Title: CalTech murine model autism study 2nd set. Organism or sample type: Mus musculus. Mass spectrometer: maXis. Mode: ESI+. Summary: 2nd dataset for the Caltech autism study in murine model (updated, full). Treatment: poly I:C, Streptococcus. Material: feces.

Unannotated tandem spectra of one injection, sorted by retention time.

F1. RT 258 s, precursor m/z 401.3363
strong (>30%): 401.337
medium (5-30%): 107.085 124.084 132.016 133.977 155.139 163.149 175.069 180.064 183.117 204.148 210.137 241.039 248.147 251.031 256.135 286.133 300.191 325.198 338.075 343.203 348.134 349.213 355.201 383.251 389.394 399.148 399.284

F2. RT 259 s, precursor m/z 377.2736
strong (>30%): 339.237 359.267 377.276
medium (5-30%): 79.057 95.084 115.086 121.100 123.115 131.080 145.093 149.062 185.131 187.110 187.143 215.108 215.147 225.160 263.173 281.235 321.218 341.248 342.238 357.270 358.247 375.195 375.222 375.257 375.285

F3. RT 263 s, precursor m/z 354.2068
strong (>30%): 354.207
medium (5-30%): 126.020 137.074 145.017 149.133 159.117 162.987 163.054 166.077 167.109 178.131 181.096 199.152 206.054 215.083 230.120 260.102 270.107 282.122 294.244 324.146 329.060 335.221 336.290 344.253 352.217 352.311
weak (<5%): 147.074

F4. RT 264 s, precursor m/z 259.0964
strong (>30%): 121.066 149.060 165.053 259.093
medium (5-30%): 93.069 107.045 120.047 122.071 135.030 137.057 138.024 150.064 151.065 157.126 167.022 186.085 189.087 198.064 213.084 214.096 221.136 223.166 226.139 228.162 236.130 241.080 243.126 249.127

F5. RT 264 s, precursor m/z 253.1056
strong (>30%): 207.065
medium (5-30%): 93.044 115.041 140.063 143.083 145.024 146.037 147.043 151.081 161.028 169.097 173.100 175.034 182.093 185.132 195.052 197.084 198.108 198.156 207.019 208.064 215.082 217.174 221.064 222.106 223.126 231.118 249.123

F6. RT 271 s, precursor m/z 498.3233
strong (>30%): 108.049 183.083 337.250 380.287 444.286 462.301 480.318 481.317 495.258 496.278 498.319
medium (5-30%): 136.074 146.101 153.113 159.119 171.116 213.162 227.178 319.234 355.265 381.300 397.312 398.306 463.303 483.231 483.317 495.291 496.342

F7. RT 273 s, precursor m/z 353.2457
strong (>30%): 353.245
medium (5-30%): 81.072 116.068 123.080 134.103 139.077 140.069 165.126 174.127 199.145 201.162 215.113 233.152 242.168 243.056 259.173 265.216 266.995 271.216 285.174 289.032 299.195 300.204 308.080 332.691 336.187 342.843 351.217

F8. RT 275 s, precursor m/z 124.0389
strong (>30%): 124.040
medium (5-30%): 95.057

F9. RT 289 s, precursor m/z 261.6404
strong (>30%): 223.117 232.119 241.127 250.129 259.136
medium (5-30%): 107.086 110.973 149.094 161.132 166.078 178.093 182.092 185.131 187.142 188.041 200.108 213.097 214.109 222.104 225.929 227.062 232.741 240.121 241.219 249.123 250.176 256.118 258.134

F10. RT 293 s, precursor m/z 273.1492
strong (>30%): 113.962 132.074 189.039 196.093 221.096 224.126 225.126 233.129 245.182 254.247 262.145
medium (5-30%): 97.067 97.991 146.962 155.027 166.063 175.005 195.889 198.135 202.100 205.096 207.063 210.153 239.168 251.102 256.165 261.122 271.113

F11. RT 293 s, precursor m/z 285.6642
strong (>30%): 224.124 233.129 272.154
medium (5-30%): 195.066 200.104 203.095 205.103 206.113 215.118 242.138 261.158 263.149 265.150 271.122 274.156
weak (<5%): 107.089 133.102 159.118 165.072 181.088 187.094 191.100 197.109 198.096 199.146 251.138 262.819 283.168

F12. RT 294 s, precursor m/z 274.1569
strong (>30%): 224.127 272.155 274.157
medium (5-30%): 85.064 110.994 125.098 126.971 146.069 148.998 156.148 157.014 159.052 187.106 189.038 215.023 215.122 215.178 220.171 225.122 226.115 232.119 233.130 239.169 255.159 258.755 259.163 260.144 263.152

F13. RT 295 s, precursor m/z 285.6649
strong (>30%): 215.120 224.124 272.155
medium (5-30%): 184.101 196.093 197.110 206.114 215.061 216.120 226.121 233.131 242.134 251.145 254.143 260.144 263.117 263.147 274.160
weak (<5%): 81.072 165.070 181.087 185.139 201.160 202.111 205.122 236.135 245.141 267.083

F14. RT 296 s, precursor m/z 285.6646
strong (>30%): 215.120 224.126 233.129 272.156
medium (5-30%): 172.083 178.085 190.096 197.096 206.112 218.118 225.127 234.130 242.136 251.143 254.144 260.145 263.152 274.158 283.164
weak (<5%): 119.087 167.076 181.089 197.133 200.109 211.113 245.080 262.808 271.118

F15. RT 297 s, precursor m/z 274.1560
strong (>30%): 131.975 154.990 224.125 235.111 239.165 250.011 260.149 263.150 272.150
medium (5-30%): 79.057 90.947 109.084 109.101 133.099 135.115 150.144 159.109 187.087 199.099 201.043 206.807 217.117 217.165 233.111 241.108 245.144 262.862 265.131

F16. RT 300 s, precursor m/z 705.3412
strong (>30%): 337.252 462.266 705.347
medium (5-30%): 126.022 162.057 169.050 175.116 187.090 200.153 208.061 209.133 213.164 214.163 227.144 241.152 319.235 337.170 352.168 463.215 463.273 465.269 504.243 641.273 661.375 669.330 680.233 687.324 702.317

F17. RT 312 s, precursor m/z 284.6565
strong (>30%): 223.115 232.123 262.141 273.146
medium (5-30%): 113.063 130.080 133.041 133.100 141.044 165.060 169.096 173.131 178.052 186.098 193.097 203.838 204.092 214.107 226.120 233.126 241.123 243.129 244.130 250.143 253.133 264.154 271.147 283.106

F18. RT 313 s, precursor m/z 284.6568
strong (>30%): 223.116 232.120
medium (5-30%): 81.068 91.053 100.117 111.116 171.113 180.099 189.102 204.100 213.114 213.234 214.116 215.153 218.142 221.157 223.256 226.039 233.127 237.150 239.059 241.124 244.135 247.133 255.139 262.140 273.146 274.101

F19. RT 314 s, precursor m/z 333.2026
strong (>30%): 333.202
medium (5-30%): 109.100 135.114 149.062 175.099 185.091 187.149 207.183 234.140 235.124 249.161 254.135 258.162 260.063 261.218 262.130 270.139 279.230 280.149 286.170 309.669 314.271 320.169 320.672 321.172 321.672 329.171 331.651

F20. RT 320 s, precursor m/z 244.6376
strong (>30%): 224.125 233.128 242.134
medium (5-30%): 170.078 172.122 187.146 197.105 206.110 215.116 234.129 235.089 242.088
weak (<5%): 93.026 129.071 141.072 144.059 147.121 151.067 151.994 156.058 164.075 173.130 176.095 183.097 184.091 207.012 207.055 214.035

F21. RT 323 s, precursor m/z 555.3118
strong (>30%): 555.309
medium (5-30%): 85.028 122.025 130.091 144.101 183.062 189.163 201.163 333.203 455.347 514.350 528.846 553.288
weak (<5%): 119.082 130.073 147.116 177.053 177.169 178.059 395.296 439.279 449.341 481.282 513.345 529.357 552.348 553.183 553.330

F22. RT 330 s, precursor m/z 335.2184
strong (>30%): 335.219
medium (5-30%): 95.060 95.084 121.102 123.082 126.051 127.008 189.125 197.088 204.974 214.038 221.997 235.087 236.156 263.241 271.144 272.153 280.158 281.154 282.249 299.256 300.264 301.207 309.669 310.186 317.274 333.200 333.263

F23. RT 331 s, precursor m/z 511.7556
strong (>30%): 500.243
medium (5-30%): 119.084 137.131 139.118 146.092 147.115 149.133 175.150 184.075 189.157 213.170 261.028 269.219 328.176 357.284 359.708 365.083 385.053 452.287 467.269 469.771 481.082 488.251 491.260 500.747 509.272 509.347 509.368

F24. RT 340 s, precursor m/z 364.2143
strong (>30%): 352.708
medium (5-30%): 98.976 158.998 171.118 177.004 177.167 332.193 341.190 341.699 343.702 353.208 353.710 354.209
weak (<5%): 133.101 146.042 199.125 200.025 213.169 296.680 321.662 323.188 339.227 343.885 344.203 345.319 353.046 355.078 362.330

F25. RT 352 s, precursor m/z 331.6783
strong (>30%): 265.144 270.141 279.143 279.229 317.671 320.176 320.672
medium (5-30%): 121.103 134.109 157.073 159.115 184.074 185.129 197.097 206.103 209.100 214.109 238.130 248.143 261.123 261.171 271.154 289.116 298.251 309.177 320.376 321.168 329.176

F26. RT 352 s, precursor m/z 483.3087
strong (>30%): 437.302 483.308
medium (5-30%): 119.087 121.096 145.100 161.132 163.143 169.105 173.131 175.109 175.147 185.129 187.150 189.163 203.139 217.121 217.163 233.153 301.180 301.221 433.308 441.326 447.314 451.324 465.294 481.239 481.286 481.365

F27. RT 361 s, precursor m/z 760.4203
strong (>30%): 760.419
medium (5-30%): 84.047 149.134 162.022 163.147 175.148 179.052 185.132 189.161 197.127 201.166 213.163 237.161 245.059 245.185 246.197 275.198 307.168 308.094 407.324 408.338 425.339 667.351 684.054 742.402 743.417 756.419 757.441

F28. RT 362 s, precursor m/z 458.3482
strong (>30%): 458.344
medium (5-30%): 85.028 123.081 149.133 163.147 169.101 171.117 175.143 187.149 189.171 235.165 245.189 247.210 252.051 315.248 353.654 357.268 363.296 380.138 403.322 411.338 415.216 420.312 424.296 439.280 439.338 440.309 456.334

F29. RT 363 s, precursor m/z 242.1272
strong (>30%): 242.127
medium (5-30%): 96.055 104.046 135.049 139.043 149.071 173.129 175.147 177.123 181.079 194.085 213.084 220.046 227.104 228.074 230.162
weak (<5%): 77.037 128.064 142.016 189.054 189.148 210.066 211.114 224.125 228.100

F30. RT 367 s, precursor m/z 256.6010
strong (>30%): 135.081
medium (5-30%): 81.034 84.080 86.070 91.057 98.977 107.089 121.966 130.090 133.067 136.083 154.130 156.974 159.001 177.047 177.087 178.057 191.022 191.142 199.076 201.986 212.232 220.079 227.135 236.089 237.183 244.070 254.100

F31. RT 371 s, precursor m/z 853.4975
strong (>30%): 127.039 187.061 247.081 379.125 437.193 457.369 808.006
medium (5-30%): 109.027 169.044 223.060 229.068 248.088 361.113 380.128 421.350 426.262 437.147 438.197 439.195 439.361 458.368 675.977 808.997 813.978 850.049
weak (<5%): 97.028 221.181 289.092

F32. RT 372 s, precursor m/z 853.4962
strong (>30%): 127.039 187.060 247.082 379.124 437.191 808.001
medium (5-30%): 109.028 128.040 169.048 188.066 219.174 229.071 248.083 265.094 343.104 361.105 421.352 427.270 438.197 439.357 440.379 457.380 458.331 458.371 553.402 809.018 850.047 850.466

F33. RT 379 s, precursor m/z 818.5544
strong (>30%): 285.242 426.262
medium (5-30%): 408.250 427.264
weak (<5%): 254.245 286.248 365.211 426.168 816.500

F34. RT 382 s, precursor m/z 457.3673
strong (>30%): 135.116 457.372
medium (5-30%): 95.089 109.100 111.080 121.101 133.106 135.079 161.134 169.124 175.148 177.163 201.163 203.179 217.204 219.176 221.189 263.196 279.236 283.219 285.241 289.216 409.346 413.797 421.348 427.358 439.359 455.353

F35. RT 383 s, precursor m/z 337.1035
strong (>30%): 335.217 337.106
medium (5-30%): 82.065 103.076 142.084 145.078 179.054 179.103 207.046 213.146 233.036 236.102 255.177 256.168 257.145 267.159 280.145 292.219 292.274 299.244 314.194 315.692 316.658 323.236 327.163 328.664 335.171 335.253

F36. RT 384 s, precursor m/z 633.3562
strong (>30%): 633.356
medium (5-30%): 119.086 133.066 140.072 161.135 163.131 164.036 170.087 174.051 175.056 176.119 177.048 192.099 200.109 243.040 299.260 317.065 439.361 459.381 599.025 609.341 613.412 621.462 630.422 630.793 631.297 631.355 631.447

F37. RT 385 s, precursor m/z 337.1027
strong (>30%): 335.216 337.103
medium (5-30%): 135.109 137.060 212.085 223.053 238.153 241.120 247.182 251.088 264.126 278.185 287.209 292.996 294.163 294.677 295.105 300.196 306.169 306.668 313.103 315.194 323.214 325.185 325.681 334.059 335.132 335.255

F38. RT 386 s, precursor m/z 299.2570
strong (>30%): 299.260
medium (5-30%): 85.101 95.087 111.043 111.114 123.116 125.133 137.055 144.954 152.027 160.836 161.132 167.075 183.102 183.170 243.230 250.250 263.224 276.182 279.235 280.102 280.264 286.276 286.693 286.993 289.968 290.104 296.979

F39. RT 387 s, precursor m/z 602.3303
strong (>30%): 188.091 299.258 518.282 602.327
medium (5-30%): 122.054 152.074 189.093 206.103 220.037 300.262 500.280 519.278 548.288 566.303 567.314 584.318 585.333 600.433
weak (<5%): 80.046 140.067 170.083 268.057 294.085 440.286 561.320 568.334 599.366 600.387

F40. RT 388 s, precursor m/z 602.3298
strong (>30%): 188.090 299.258 518.287 602.330
medium (5-30%): 122.056 140.070 152.068 155.017 165.127 206.097 220.038 268.057 276.062 294.061 300.262 301.264 304.086 500.279 519.288 548.313 566.307 567.310 584.312 585.315 599.333 599.367 600.408
weak (<5%): 171.098

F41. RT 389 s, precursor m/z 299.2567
strong (>30%): 282.276 299.256
medium (5-30%): 79.054 85.106 86.097 88.076 97.063 109.099 111.111 113.133 117.072 136.070 142.157 165.161 212.750 238.255 239.191 256.775 260.149 261.101 265.112 265.228 280.265 283.285 290.150 293.138 297.265 297.299

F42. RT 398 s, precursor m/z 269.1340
strong (>30%): 109.107 118.917 188.921 213.956 214.938 218.851 225.181 225.223 231.964 244.949 247.786
medium (5-30%): 109.863 134.068 141.127 149.010 165.009 178.054 208.953 212.956 215.953 225.120 226.940 227.939 239.097 248.102 249.292 262.857 262.955

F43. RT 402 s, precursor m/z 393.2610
strong (>30%): 393.260
medium (5-30%): 391.249
weak (<5%): 97.071 124.091 133.098 137.097 157.099 165.126 173.064 195.131 203.144 217.119 227.173 232.991 266.267 292.095 303.190 327.140 335.230 337.204 338.888 348.209 368.718 375.221 376.251 377.259 378.307 391.096

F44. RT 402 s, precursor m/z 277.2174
strong (>30%): 277.215
medium (5-30%): 81.069 85.101 93.067 106.079 109.102 113.955 118.920 121.096 123.118 135.119 136.934 149.132 151.114 157.096 189.117 202.124 209.084 218.101 232.127 234.170 246.987 247.129 248.093 249.118 256.155 259.210 264.118

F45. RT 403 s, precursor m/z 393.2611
strong (>30%): 391.246 393.260
weak (<5%): 85.030 102.091 116.076 117.067 132.012 137.111 156.076 157.099 170.012 177.178 192.121 197.094 199.153 230.092 239.065 255.213 273.230 282.198 325.062 333.172 337.068 356.283 372.200 374.304 388.206 391.329

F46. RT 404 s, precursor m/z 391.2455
strong (>30%): 391.246
medium (5-30%): 389.262
weak (<5%): 97.098 110.073 121.072 132.063 136.937 147.120 177.163 201.163 231.130 244.041 251.001 256.059 258.153 260.068 269.138 278.210 280.712 285.045 299.256 318.210 320.209 371.214 371.301 379.132 389.193 389.359

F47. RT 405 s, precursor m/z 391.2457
strong (>30%): 391.243
weak (<5%): 99.042 112.123 121.105 123.092 137.056 156.076 162.095 166.064 179.053 187.105 193.081 211.077 217.045 225.156 228.940 239.065 307.166 333.175 334.658 344.148 353.304 364.708 368.174 371.200 389.225 389.263 389.303

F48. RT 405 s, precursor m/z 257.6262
strong (>30%): 136.928 154.942 172.954 190.966 236.147 246.994 249.131 250.122
medium (5-30%): 101.061 104.108 118.921 147.114 149.129 183.164 210.966 214.114 216.100 228.957 228.977 238.248 256.118

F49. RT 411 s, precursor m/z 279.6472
strong (>30%): 81.073 184.072 240.099 246.988
medium (5-30%): 86.099 95.087 98.124 104.107 105.969 123.109 141.032 149.014 150.036 151.156 162.950 172.946 177.005 181.025 195.137 199.978 216.976 221.073 230.969 241.109 249.114 249.165 258.046 263.139

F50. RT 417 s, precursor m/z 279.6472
strong (>30%): 104.108 184.073 240.100
medium (5-30%): 81.068 89.989 91.053 95.086 109.099 112.992 118.921 125.000 131.002 136.932 139.030 149.013 154.942 158.043 167.049 184.042 190.962 210.974 216.977 217.981 226.016 228.979 238.985 258.042 271.144

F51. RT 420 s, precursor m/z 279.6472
strong (>30%): 79.053 81.070 95.084 104.108 124.996 130.999 139.031 167.041 172.952 184.074 198.968 210.965 216.977 228.983 240.097
medium (5-30%): 86.095 91.055 109.100 112.989 123.121 150.106 162.949 180.960 210.913 232.980 242.099 246.987 265.001
